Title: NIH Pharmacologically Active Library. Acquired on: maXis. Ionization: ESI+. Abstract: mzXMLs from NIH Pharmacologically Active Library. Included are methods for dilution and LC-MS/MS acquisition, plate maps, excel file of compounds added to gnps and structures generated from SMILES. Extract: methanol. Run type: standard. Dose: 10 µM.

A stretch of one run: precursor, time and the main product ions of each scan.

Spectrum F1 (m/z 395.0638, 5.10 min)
m/e	Rel. Int.
232.0926	100
290.0955	88
276.0824	86
226.0831	47
238.0742	47
212.0818	41
210.0955	38
228.0956	36
133.0293	34
200.0321	32
201.9000	31
256.0786	31
317.1075	31
174.0320	30

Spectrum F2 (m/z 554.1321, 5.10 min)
m/e	Rel. Int.
290.0974	100
276.0808	89
233.0877	65
291.1057	52
232.0925	50
317.0897	49
191.0455	48
261.0899	40
226.0842	39
272.0644	32
273.1016	32
288.7621	31
195.0971	30
241.1027	29

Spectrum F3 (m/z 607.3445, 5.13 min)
m/e	Rel. Int.
260.1420	100
250.1661	43
261.1474	35
317.1626	31
258.1351	31
199.1267	30
160.1141	29
314.1533	28
210.9966	28
293.1929	27
350.2134	27
154.8328	25
273.1567	25
251.2107	25

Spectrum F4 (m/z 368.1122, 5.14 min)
m/e	Rel. Int.
289.0902	100
268.2570	39
248.0583	35
258.0724	25
253.0494	23
142.9397	23
229.0706	20
242.0834	19
196.0658	19
227.9423	19
228.0625	19
199.0536	18
204.0921	18
257.0233	18

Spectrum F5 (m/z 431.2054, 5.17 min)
m/e	Rel. Int.
133.0663	100
327.1760	65
201.9932	61
197.0731	55
184.1107	53
256.0476	52
325.7986	52
273.1499	49
351.1487	49
202.0922	46
417.1487	46
119.0843	45
222.9811	44
256.9561	43

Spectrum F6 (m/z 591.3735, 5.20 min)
m/e	Rel. Int.
591.3721	100
437.1891	75
545.3585	58
227.0388	34
256.8479	33
313.1981	33
438.1935	31
487.3458	30
259.9771	29
301.9342	29
517.1639	26
322.8703	25
242.0897	24
429.7516	24

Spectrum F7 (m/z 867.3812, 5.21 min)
m/e	Rel. Int.
453.1635	100
454.1704	32
455.1600	15
437.1961	10
352.0860	4
401.6730	4
456.1689	4
337.7955	4
379.1950	4
457.1435	4
154.8503	3
405.9326	3
625.0963	3
158.9615	3

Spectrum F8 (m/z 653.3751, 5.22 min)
m/e	Rel. Int.
437.1925	100
438.1939	39
509.0443	12
324.0554	12
272.9037	11
439.5155	11
346.0136	11
439.2023	11
449.9882	11
184.9681	11
628.9589	10
440.2001	10
175.9924	10
418.7119	10

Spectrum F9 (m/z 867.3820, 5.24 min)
m/e	Rel. Int.
453.1658	100
455.1660	23
454.1671	23
456.1733	6
453.2448	5
270.9276	5
175.1141	5
430.8662	4
437.1999	4
181.9728	4
435.1779	4
326.2193	4
162.0174	4
549.9917	4

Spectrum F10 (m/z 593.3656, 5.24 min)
m/e	Rel. Int.
303.1834	100
199.1203	40
304.1860	29
146.0945	22
170.0948	11
200.1249	11
156.0790	10
591.3715	8
133.0863	7
260.1360	7
144.0798	7
261.1479	5
160.1110	5
258.1243	5

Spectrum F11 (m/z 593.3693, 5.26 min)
m/e	Rel. Int.
303.1844	100
199.1221	99
146.0950	40
304.1864	29
156.0797	28
200.1243	15
170.0954	10
260.1417	8
172.1101	8
144.0788	8
147.0980	7
132.0803	6
160.1095	6
261.1472	5

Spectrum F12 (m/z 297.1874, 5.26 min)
m/e	Rel. Int.
144.0805	100
115.0528	69
230.0946	69
156.0791	53
231.1033	52
260.1394	51
143.0729	45
130.0655	43
145.0858	41
146.0936	41
158.0956	39
277.1716	34
244.1104	34
103.0545	32

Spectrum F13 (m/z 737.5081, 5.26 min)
m/e	Rel. Int.
396.8170	100
208.0523	98
265.9579	98
662.7912	94
199.0959	89
136.0779	87
156.0712	83
437.1850	79
535.2391	79
443.1782	77
497.7415	77
706.1472	77
174.0806	72
319.2149	68

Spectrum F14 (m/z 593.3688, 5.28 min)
m/e	Rel. Int.
303.1846	100
199.1226	62
146.0954	35
304.1862	18
156.0789	13
132.0805	10
260.1407	10
200.1246	9
147.0975	8
160.1094	6
170.0963	5
144.0792	5
261.1464	4
130.0632	4

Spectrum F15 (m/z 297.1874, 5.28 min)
m/e	Rel. Int.
144.0802	100
160.1141	72
159.0999	71
117.0672	61
145.0854	59
158.0960	59
129.0666	55
115.0528	54
260.1418	54
130.0623	52
217.0899	50
156.0782	44
146.0960	43
218.0931	41

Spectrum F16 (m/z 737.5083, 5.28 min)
m/e	Rel. Int.
737.5005	100
367.2294	6
272.1086	5
549.5723	5
265.9711	5
273.1702	5
527.9704	5
575.1199	5
438.2072	4
146.0886	4
621.3549	4
185.0115	4
429.2858	4
582.1148	4

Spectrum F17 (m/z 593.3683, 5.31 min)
m/e	Rel. Int.
303.1822	100
199.1202	91
146.0932	33
156.0832	31
200.1243	30
551.0431	26
301.0981	25
274.8571	24
225.1386	24
438.1106	21
591.3614	20
233.1588	18
310.1203	18
103.0521	18

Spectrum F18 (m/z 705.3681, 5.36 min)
m/e	Rel. Int.
437.1990	100
438.2010	49
439.1779	22
110.8606	20
601.1407	19
432.3431	17
501.7689	17
315.1600	17
404.7788	16
439.2154	16
289.9171	16
303.1116	16
308.8738	15
537.3693	15

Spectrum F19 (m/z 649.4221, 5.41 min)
m/e	Rel. Int.
437.1859	100
283.0444	55
389.0445	50
259.9033	49
228.8629	48
190.0181	47
426.8517	46
156.9128	45
339.9167	44
402.2515	44
481.1631	44
332.2215	41
406.1731	40
603.4113	40

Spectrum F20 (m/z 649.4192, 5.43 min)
m/e	Rel. Int.
603.4027	100
272.1608	95
385.8553	86
380.8359	84
233.0613	77
324.1231	75
190.9245	67
354.0042	67
338.1062	65
396.9437	65
437.2084	65
605.4173	65
310.1023	63
353.1995	63

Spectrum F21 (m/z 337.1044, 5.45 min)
m/e	Rel. Int.
294.0682	100
278.0770	79
266.0793	29
192.8212	27
121.0402	27
208.0779	26
145.0941	26
220.8877	25
313.9837	25
136.8614	25
267.0818	24
245.0529	24
259.0662	22
283.0828	22

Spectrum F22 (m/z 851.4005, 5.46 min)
m/e	Rel. Int.
437.1893	100
438.1978	58
303.1179	14
137.0454	12
395.2163	11
296.1447	10
481.7959	10
246.1321	9
625.6876	9
566.1232	9
363.4168	9
283.1713	8
439.1995	8
547.7809	8

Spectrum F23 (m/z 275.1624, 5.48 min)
m/e	Rel. Int.
191.1665	100
170.9616	75
72.0577	69
176.9785	68
133.1106	66
164.1473	61
133.0647	58
70.0978	53
192.1751	53
95.8694	52
132.0861	49
232.8546	49
120.9574	47
106.0650	45

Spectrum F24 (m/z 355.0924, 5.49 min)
m/e	Rel. Int.
294.0735	100
278.0767	74
240.1033	17
279.0810	16
266.0752	13
295.0727	13
226.0669	11
196.0687	10
256.0998	10
276.0725	10
214.0929	9
128.9031	9
217.2086	9
179.0760	9

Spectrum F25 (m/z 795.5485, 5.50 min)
m/e	Rel. Int.
795.5494	100
683.6911	11
703.3890	10
254.3150	10
344.9554	10
469.0806	10
387.2251	9
503.1201	9
367.8358	9
619.9858	9
718.3646	9
523.9894	8
319.2078	8
327.9400	8

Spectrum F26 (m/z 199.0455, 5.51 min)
m/e	Rel. Int.
167.0706	100
166.0634	84
199.0435	32
168.0731	24
130.0514	18
157.0622	16
197.0217	15
164.0914	15
172.1192	15
185.1061	15
156.0836	14
164.0506	13
115.0573	13
132.9959	13

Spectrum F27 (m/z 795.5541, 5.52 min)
m/e	Rel. Int.
379.2957	100
483.3224	98
504.7690	96
574.7473	95
494.8506	87
727.1671	84
318.2768	82
647.0521	82
401.2024	80
251.1320	78
441.1192	78
595.1089	69
521.9731	67
602.2337	67

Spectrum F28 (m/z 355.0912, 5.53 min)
m/e	Rel. Int.
294.0699	100
132.0725	84
233.9191	60
297.8876	60
68.0221	58
202.0755	57
278.0749	57
257.0394	52
150.1288	50
160.9703	50
195.1195	50
200.1364	50
169.0789	49
250.0733	49

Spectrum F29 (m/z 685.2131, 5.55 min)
m/e	Rel. Int.
354.0992	100
356.0990	29
355.0994	23
84.9800	19
308.9888	18
468.7788	17
517.0778	17
352.3285	16
492.7803	15
243.2927	15
282.7329	15
502.8789	15
589.2044	15
250.1676	14

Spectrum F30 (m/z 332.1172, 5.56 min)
m/e	Rel. Int.
123.0436	100
154.0195	94
276.0501	76
275.0515	62
201.9566	61
185.9139	59
150.0117	52
233.0209	51
149.0771	50
176.0293	49
206.0431	49
136.0848	48
149.1330	47
195.0638	47

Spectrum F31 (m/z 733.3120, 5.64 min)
m/e	Rel. Int.
380.1035	100
382.1012	50
398.1150	41
381.1042	29
400.1129	27
399.1180	19
383.1053	15
401.1172	11
224.0123	9
358.2976	9
384.9371	8
393.2920	8
398.0270	8
115.0061	8

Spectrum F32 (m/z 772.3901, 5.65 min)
m/e	Rel. Int.
437.1917	100
438.1971	77
107.9625	37
282.9505	34
465.1845	34
318.0601	33
303.0973	32
392.8185	32
263.9265	32
336.9763	32
458.4207	32
548.6622	32
322.1518	31
177.1693	30

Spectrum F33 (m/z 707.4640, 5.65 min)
m/e	Rel. Int.
707.4591	100
238.9596	32
603.4174	31
250.8701	27
484.7366	26
506.2276	25
288.9279	24
184.1055	23
155.0657	22
283.1515	22
623.0721	22
293.2236	21
326.9782	20
521.1910	20

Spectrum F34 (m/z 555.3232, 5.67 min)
m/e	Rel. Int.
289.1528	100
233.0913	33
377.3828	17
315.8842	16
551.2945	16
407.1762	15
98.9852	15
179.0339	14
307.1615	14
216.8683	13
441.8297	13
177.0235	12
88.9612	11
334.8639	11

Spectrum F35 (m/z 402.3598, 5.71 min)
m/e	Rel. Int.
283.2597	100
284.2672	26
163.0703	22
316.3865	17
107.0543	15
119.0817	15
323.0594	15
165.0844	15
150.0871	15
323.7932	15
95.0836	14
132.0517	14
109.0987	14
95.0467	13

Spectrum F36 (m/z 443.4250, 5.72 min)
m/e	Rel. Int.
324.3239	100
325.3277	40
109.1007	11
192.8405	11
345.1952	11
274.8960	11
154.1227	10
312.8384	10
187.0771	10
120.1073	9
79.0010	9
323.2383	9
326.3297	9
288.6807	8

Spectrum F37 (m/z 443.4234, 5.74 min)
m/e	Rel. Int.
324.3257	100
325.3251	40
214.9118	13
135.1090	13
233.9401	13
326.3197	12
129.0205	12
173.0158	12
239.0210	12
253.1133	11
267.2641	11
235.0923	11
322.2445	11
327.3705	11

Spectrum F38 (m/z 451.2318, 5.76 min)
m/e	Rel. Int.
451.2264	100
423.0477	39
330.0588	31
342.0775	30
310.1372	28
172.0955	27
405.1744	27
135.1228	27
408.2009	26
449.2917	24
194.9747	23
217.1145	23
439.1810	23
199.0816	23

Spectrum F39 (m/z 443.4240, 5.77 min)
m/e	Rel. Int.
324.3192	100
379.1363	61
325.3373	55
102.9368	50
342.2690	50
249.1893	49
255.0803	49
358.3651	49
247.8870	46
317.1057	46
282.8934	43
221.1747	42
343.3008	42
209.9310	41

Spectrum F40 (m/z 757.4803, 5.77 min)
m/e	Rel. Int.
757.4720	100
649.7983	13
531.2903	13
556.0762	12
362.9540	11
460.9467	10
551.7805	10
413.8340	10
584.0409	10
170.0908	10
451.2381	10
455.9350	9
480.0106	9
564.5756	9

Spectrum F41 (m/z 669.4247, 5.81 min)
m/e	Rel. Int.
669.4186	100
407.1780	7
315.3858	7
124.9966	7
539.1464	7
130.0672	6
185.0763	6
395.9095	6
523.3790	6
243.0134	6
270.2107	6
318.0921	6
184.1001	6
214.1074	6

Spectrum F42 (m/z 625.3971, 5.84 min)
m/e	Rel. Int.
625.3898	100
94.9014	22
289.1480	19
565.9583	18
52.0452	17
257.1192	17
356.7623	17
398.1782	17
465.1661	17
293.9263	16
623.3867	16
171.1414	16
186.0959	16
233.2347	16

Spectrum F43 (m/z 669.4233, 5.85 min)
m/e	Rel. Int.
428.0164	100
365.1603	97
517.5217	92
160.9476	86
384.1918	86
438.2228	78
253.1262	71
582.8254	70
634.1809	70
202.9933	68
456.4713	68
542.7668	68
334.1763	65
367.8015	65

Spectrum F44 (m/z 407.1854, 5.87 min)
m/e	Rel. Int.
171.1146	100
133.0637	75
267.1278	50
353.3120	50
159.1071	49
322.2663	49
177.0316	48
151.0717	47
387.1469	45
130.1626	43
101.9518	42
277.1949	41
122.0963	40
105.0683	38

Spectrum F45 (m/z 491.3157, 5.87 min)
m/e	Rel. Int.
308.0835	100
340.0783	95
127.0298	91
192.0346	91
155.0671	89
200.0998	87
422.2095	87
271.9542	85
194.9111	84
173.0710	82
197.9237	82
358.1396	82
408.9619	82
232.9703	80

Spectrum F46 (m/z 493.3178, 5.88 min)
m/e	Rel. Int.
155.0708	100
490.2697	70
359.9763	69
156.0712	65
187.1754	64
296.2478	62
467.3494	62
235.0621	61
382.1813	61
419.1681	60
301.1635	58
365.4082	58
404.0740	54
430.8376	54

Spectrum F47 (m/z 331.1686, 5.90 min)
m/e	Rel. Int.
219.0404	100
127.0188	45
240.2724	40
121.1042	32
187.0124	26
121.0671	23
150.1020	23
241.2697	23
261.7194	22
204.9660	21
230.0960	21
50.0332	19
149.0917	19
243.0755	19

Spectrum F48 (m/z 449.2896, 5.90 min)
m/e	Rel. Int.
449.2897	100
217.9925	26
338.0989	24
423.1668	23
273.0073	22
295.2584	22
215.1017	20
288.0084	20
230.1232	19
349.8596	19
421.1180	19
147.1199	19
164.9645	19
307.2070	18

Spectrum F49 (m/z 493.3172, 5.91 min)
m/e	Rel. Int.
493.3207	100
277.8645	44
439.0104	36
364.0206	35
329.1485	35
175.0509	34
142.0535	32
103.0702	31
291.3316	31
319.0121	31
129.0070	30
158.9338	30
188.9632	30
388.1695	29

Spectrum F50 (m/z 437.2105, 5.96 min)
m/e	Rel. Int.
283.2611	100
340.3195	93
341.3184	22
102.0881	18
282.2814	17
301.8824	17
337.2395	16
149.0212	13
300.2894	13
322.3448	13
365.3777	13
339.8617	12
141.0944	12
293.1794	12

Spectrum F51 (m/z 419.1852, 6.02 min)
m/e	Rel. Int.
419.1837	100
383.1428	40
309.8326	39
326.8882	39
175.1483	38
252.1137	36
143.8812	35
123.1122	34
134.0907	32
161.9769	32
197.1711	32
238.0251	32
374.2961	31
101.9618	30

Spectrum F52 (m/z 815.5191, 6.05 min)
m/e	Rel. Int.
815.5089	100
331.1592	14
332.9908	11
748.4673	11
576.7621	10
195.0693	9
599.7983	9
44.9983	9
576.0931	9
345.1695	8
419.1880	8
518.1508	8
743.4117	8
537.4052	7

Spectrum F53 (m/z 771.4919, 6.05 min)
m/e	Rel. Int.
419.1880	100
547.0826	98
107.9686	92
503.9237	78
467.3489	76
570.2273	76
573.1827	76
537.3707	73
186.0957	71
370.1716	71
685.3725	71
745.3504	71
517.9560	69
236.9454	64

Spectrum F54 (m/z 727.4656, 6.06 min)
m/e	Rel. Int.
727.4623	100
321.1985	34
207.1488	33
385.3041	28
215.0665	27
556.7290	27
375.2129	27
376.8881	27
158.9638	26
655.3764	26
433.8293	25
394.3069	24
259.8614	22
347.1730	22

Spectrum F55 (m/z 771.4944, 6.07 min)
m/e	Rel. Int.
771.4842	100
685.3751	15
357.1495	11
507.2814	7
699.3985	7
201.1598	6
210.9967	6
436.2065	6
494.0714	6
163.8620	6
353.2072	6
331.1652	6
184.1676	5
405.1789	5

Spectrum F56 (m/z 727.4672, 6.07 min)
m/e	Rel. Int.
727.4609	100
349.9379	11
158.9589	11
465.5094	11
201.1259	10
641.4241	10
724.8126	10
451.7165	10
557.5985	10
531.0386	9
271.1603	9
588.8471	9
520.0784	9
183.0942	9

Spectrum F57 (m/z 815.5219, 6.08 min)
m/e	Rel. Int.
477.3069	100
680.0580	87
199.0930	82
274.1445	82
349.1713	73
161.0031	68
262.1285	68
485.7583	68
579.0832	67
537.2671	65
537.3873	65
656.3045	65
426.2762	63
473.3061	63

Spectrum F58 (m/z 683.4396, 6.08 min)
m/e	Rel. Int.
683.4334	100
200.1027	11
201.1005	11
247.1233	10
595.0796	10
419.2291	10
485.7627	10
228.1408	9
629.1583	9
429.1246	9
681.4622	9
120.0834	9
572.0162	9
317.1556	8

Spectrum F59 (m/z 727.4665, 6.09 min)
m/e	Rel. Int.
727.4583	100
642.3539	8
641.3398	5
420.2242	3
141.0600	3
169.8497	3
289.1752	3
308.1394	3
435.2333	3
391.1785	3
612.2198	3
501.5144	3
98.0341	3
280.9521	3

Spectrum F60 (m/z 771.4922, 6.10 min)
m/e	Rel. Int.
771.4811	100
213.1010	7
424.8885	7
188.0615	7
203.0898	7
243.1222	6
567.3087	6
682.5781	6
326.9641	6
200.1111	6
597.6658	5
273.1207	5
432.8768	5
760.2050	5

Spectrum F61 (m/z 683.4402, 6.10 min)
m/e	Rel. Int.
683.4324	100
597.3209	12
243.1109	9
680.4811	7
462.3330	6
435.2197	6
336.1221	6
227.1289	6
275.1507	5
287.1642	5
402.8427	5
214.1163	5
339.8912	5
598.3352	5

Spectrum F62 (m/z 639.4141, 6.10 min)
m/e	Rel. Int.
639.4050	100
215.0843	14
522.4463	13
375.1825	12
257.1320	12
428.8734	12
362.3860	11
218.0720	11
346.0617	11
434.4727	11
164.8674	11
287.1648	11
487.6643	11
287.1108	10

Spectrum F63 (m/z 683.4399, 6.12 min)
m/e	Rel. Int.
683.4348	100
597.3206	7
246.1120	6
243.1217	5
303.1431	5
331.1848	4
598.3338	4
665.4341	4
271.1562	4
89.9158	4
155.0884	4
230.1223	4
216.0940	4
662.9258	4

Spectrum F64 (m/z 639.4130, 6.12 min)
m/e	Rel. Int.
639.4073	100
361.1846	17
301.1410	9
553.2999	8
199.0906	8
173.0818	7
362.1841	6
522.4789	6
127.0386	6
543.0181	6
598.4114	6
106.9476	6
609.5642	6
232.0875	5

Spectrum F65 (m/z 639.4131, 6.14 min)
m/e	Rel. Int.
639.4061	100
553.2932	10
361.1931	9
301.1348	6
227.1214	5
303.1417	4
376.1935	4
170.0911	4
215.0918	3
391.1902	3
171.0605	3
127.0372	3
271.1460	3
242.0744	3

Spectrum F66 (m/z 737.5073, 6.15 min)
m/e	Rel. Int.
737.5009	100
301.1499	12
78.8933	9
570.3279	8
458.2976	8
569.3160	7
166.0939	7
420.1819	6
504.1211	6
569.6532	6
334.1219	6
371.1534	6
375.6570	6
554.7966	5

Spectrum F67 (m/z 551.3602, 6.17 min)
m/e	Rel. Int.
551.3537	100
465.2464	15
277.0691	7
115.9602	7
275.1442	7
83.9356	7
303.1357	7
127.0369	7
287.1468	7
214.1396	6
349.3539	6
540.8582	6
520.3013	6
243.7651	6

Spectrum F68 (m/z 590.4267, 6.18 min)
m/e	Rel. Int.
247.2080	100
165.0912	95
134.0840	92
111.0430	89
156.0887	89
163.1164	84
437.7440	82
155.0758	77
464.1281	77
403.2304	71
448.7647	71
212.9878	69
437.0655	66
551.2159	66

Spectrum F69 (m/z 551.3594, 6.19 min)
m/e	Rel. Int.
551.3526	100
465.2442	20
303.1353	10
188.0620	9
171.0618	8
215.0867	8
200.0981	8
199.0928	6
156.0742	6
127.0341	6
155.0684	5
466.2688	5
142.0602	5
288.1487	5

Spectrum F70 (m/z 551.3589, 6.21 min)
m/e	Rel. Int.
551.3519	100
111.0375	11
199.0920	10
465.2427	9
156.0763	8
466.2516	8
287.1411	8
186.0817	8
127.0356	6
142.0606	6
155.0620	5
215.0887	5
479.2556	5
332.1708	4

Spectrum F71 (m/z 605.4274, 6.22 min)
m/e	Rel. Int.
605.4213	100
532.3191	4
573.0164	4
319.1651	4
352.8407	4
582.6860	4
203.1322	3
484.9384	3
384.9294	3
220.1756	3
213.1126	3
411.3078	3
521.8640	3
573.1021	3

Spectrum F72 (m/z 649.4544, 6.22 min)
m/e	Rel. Int.
649.4499	100
319.1765	16
287.1950	15
437.1942	15
319.1575	15
505.1357	14
428.4199	13
251.1824	13
429.7516	13
560.3562	12
343.1869	12
202.9195	11
239.0274	11
551.4025	11

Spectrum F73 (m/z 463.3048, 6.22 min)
m/e	Rel. Int.
463.2985	100
337.1551	15
316.6596	11
171.0632	10
392.2192	10
134.9981	9
364.3702	9
369.2114	9
377.1848	9
156.0700	9
373.1188	9
377.1241	9
277.8712	8
293.2237	8

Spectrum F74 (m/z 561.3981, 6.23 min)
m/e	Rel. Int.
561.3962	100
227.8132	3
260.1376	3
433.2826	3
385.3395	3
111.1143	2
440.2417	2
333.0710	2
559.3813	2
384.1956	2
550.2300	2
137.0572	2
139.0708	2
305.2288	2

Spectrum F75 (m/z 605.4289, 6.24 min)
m/e	Rel. Int.
315.1866	100
165.0924	23
396.9955	21
132.9845	18
415.4843	18
502.8123	18
213.0429	16
517.9475	16
306.2033	16
385.1717	16
330.9785	15
412.9929	15
316.1892	14
317.1806	14

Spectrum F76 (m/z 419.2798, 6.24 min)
m/e	Rel. Int.
419.2753	100
262.3091	17
179.0580	16
235.8012	15
325.3178	14
334.8862	13
129.0523	13
415.1760	13
328.8780	13
290.1745	12
325.1706	12
360.0255	12
235.8776	12
243.0974	12

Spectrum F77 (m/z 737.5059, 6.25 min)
m/e	Rel. Int.
737.5005	100
533.0451	22
350.8732	21
355.9057	20
343.2253	20
531.1993	19
519.6702	19
178.0394	18
409.7915	17
734.6523	16
339.8362	16
158.9615	15
159.9643	15
395.0112	15

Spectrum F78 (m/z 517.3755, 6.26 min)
m/e	Rel. Int.
517.3685	100
208.7708	5
431.8631	5
352.8710	4
193.9011	4
502.0676	4
335.8049	4
328.9395	4
332.9188	4
278.3495	3
306.1931	3
460.9049	3
193.9870	3
227.1830	3

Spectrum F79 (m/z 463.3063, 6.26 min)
m/e	Rel. Int.
463.3018	100
199.0970	17
396.4685	12
319.6741	12
367.0197	11
327.9584	11
259.7207	11
311.0850	10
221.9900	10
406.2538	9
226.0893	9
247.1204	9
362.4279	9
425.3484	9

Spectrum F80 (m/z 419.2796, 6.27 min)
m/e	Rel. Int.
419.2765	100
293.1268	13
110.0699	12
291.2097	12
377.1670	11
278.8644	10
341.2321	9
279.0506	9
193.0815	9
294.1859	9
300.1560	9
183.0701	9
142.0608	8
150.9664	8

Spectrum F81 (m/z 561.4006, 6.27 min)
m/e	Rel. Int.
561.3940	100
302.8933	17
129.9834	15
337.0316	15
256.8067	15
271.0754	14
380.9414	14
336.2793	14
301.1465	13
172.9220	13
219.2200	13
239.2431	12
310.3131	12
359.1313	12

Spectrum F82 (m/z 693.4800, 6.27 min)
m/e	Rel. Int.
693.4753	100
110.9445	10
378.1959	9
406.1804	9
394.4499	8
658.3925	8
405.1753	8
412.4554	7
504.7650	7
636.2382	7
526.7593	7
478.8002	6
509.9161	6
523.3660	6

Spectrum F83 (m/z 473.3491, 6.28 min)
m/e	Rel. Int.
473.3443	100
305.1533	12
426.2106	8
299.2083	6
435.7348	6
296.6866	6
165.9964	6
340.3978	5
196.9784	5
248.0504	5
175.0774	5
217.0914	5
252.9838	5
277.0127	5

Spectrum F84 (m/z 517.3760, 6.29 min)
m/e	Rel. Int.
289.2090	100
307.1166	86
415.2491	82
224.9026	71
344.3384	70
140.0796	68
186.0824	66
258.7848	66
403.2263	66
420.4406	66
156.9503	64
281.0623	64
117.0257	62
445.0156	62

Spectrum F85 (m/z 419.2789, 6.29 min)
m/e	Rel. Int.
419.2791	100
317.0885	35
375.1748	29
335.8595	28
274.1678	27
130.0673	24
312.8602	24
357.6841	24
306.1964	23
105.9576	22
316.7094	22
372.2813	22
383.0146	22
254.8646	21

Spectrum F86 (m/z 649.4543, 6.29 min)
m/e	Rel. Int.
649.4461	100
240.9330	9
424.2201	9
281.1624	7
97.9898	7
371.1703	7
420.1998	7
214.1541	7
530.3282	6
591.8119	6
598.7319	6
313.1982	6
525.2799	6
283.2622	6

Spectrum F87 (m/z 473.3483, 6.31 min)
m/e	Rel. Int.
473.3434	100
417.1449	12
135.1368	11
189.0206	11
159.9969	10
349.0187	10
139.0003	10
159.0642	9
199.1070	9
299.1426	9
51.9060	8
424.7691	8
336.2495	8
370.1372	8

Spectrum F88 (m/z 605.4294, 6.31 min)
m/e	Rel. Int.
266.1428	100
301.1444	98
317.1271	93
469.2614	93
331.2128	87
112.9407	82
383.0531	82
167.9097	80
169.0464	76
449.8358	76
159.0617	73
262.0478	73
547.9164	71
398.1898	69

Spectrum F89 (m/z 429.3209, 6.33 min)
m/e	Rel. Int.
429.3156	100
237.8503	16
244.1474	16
73.0496	13
198.1338	12
72.9663	12
400.1904	12
356.1235	11
407.1486	11
307.2246	11
350.2322	10
185.0872	10
292.7093	10
216.1247	9

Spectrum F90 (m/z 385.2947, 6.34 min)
m/e	Rel. Int.
385.2912	100
217.1090	27
345.3141	26
226.1151	20
304.8326	20
111.0765	20
311.2813	20
195.1251	19
58.0474	17
271.9378	17
121.0911	16
342.2216	16
304.8882	15
345.9395	15

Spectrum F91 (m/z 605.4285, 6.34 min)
m/e	Rel. Int.
605.4214	100
204.8778	19
209.0468	18
602.7614	17
350.8061	16
477.1984	16
367.1529	16
337.1109	15
532.3467	15
155.8202	15
386.1410	15
156.9378	15
260.1120	15
362.1965	15
